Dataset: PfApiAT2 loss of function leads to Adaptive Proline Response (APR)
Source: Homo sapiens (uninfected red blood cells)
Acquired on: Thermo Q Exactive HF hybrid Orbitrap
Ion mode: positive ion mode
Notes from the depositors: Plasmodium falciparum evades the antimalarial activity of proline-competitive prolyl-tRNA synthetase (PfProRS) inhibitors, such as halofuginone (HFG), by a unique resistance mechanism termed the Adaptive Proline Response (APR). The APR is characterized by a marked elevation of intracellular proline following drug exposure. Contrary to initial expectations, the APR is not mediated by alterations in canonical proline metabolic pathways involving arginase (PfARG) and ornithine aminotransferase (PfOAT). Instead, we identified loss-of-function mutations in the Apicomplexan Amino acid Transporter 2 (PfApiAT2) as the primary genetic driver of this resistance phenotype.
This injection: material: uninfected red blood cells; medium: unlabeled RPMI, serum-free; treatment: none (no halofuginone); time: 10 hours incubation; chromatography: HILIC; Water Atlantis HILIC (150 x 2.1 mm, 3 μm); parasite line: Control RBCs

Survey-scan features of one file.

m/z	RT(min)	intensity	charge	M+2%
218.984	8.96	3.5e5	-	-
255.944	8.96	2.9e5	-	-
122.547	8.96	5.5e5	-	-
102.034	8.96	4.8e5	-	-
185.023	8.96	4.3e5	-	-
129.979	8.96	3.4e5	-	-
90.526	8.96	2.6e5	-	-
186.215	8.96	3.9e5	-	-
220.934	8.97	2.5e5	-	-
193.974	8.98	2.5e5	-	-
125.021	8.99	4.1e5	-	-
323.217	8.99	6.9e5	-	-
345.199	8.99	3.7e5	-	-
216.096	8.99	2.7e5	-	-
170.957	8.99	2.3e5	-	-
77.038	8.99	2.3e5	-	-
200.068	9.00	1.8e6	-	-
195.968	9.00	4.1e5	-	-
301.173	9.00	2.8e5	-	-
152.947	9.00	6.2e5	-	-
161.879	9.00	5.9e5	-	-
162.348	9.00	5.3e5	-	-
186.228	9.00	4.3e5	-	-
199.189	9.00	4.3e5	-	-
102.092	9.00	4.0e5	-	-
88.023	9.00	2.5e5	-	-
159.030	9.00	5.6e5	-	-
200.128	9.00	5.6e5	-	-
165.120	9.00	3.0e5	-	-
121.966	9.00	2.4e5	-	-
232.928	9.01	3.3e5	-	-
141.066	9.01	2.5e5	-	-
124.087	9.01	1.3e6	-	-
102.034	9.01	6.6e5	-	-
279.191	9.01	2.5e5	-	-
111.039	9.02	5.1e5	-	-
103.039	9.02	3.7e5	-	-
139.058	9.02	2.3e5	-	-
136.931	9.03	2.4e5	-	-
214.081	9.04	3.5e5	-	-
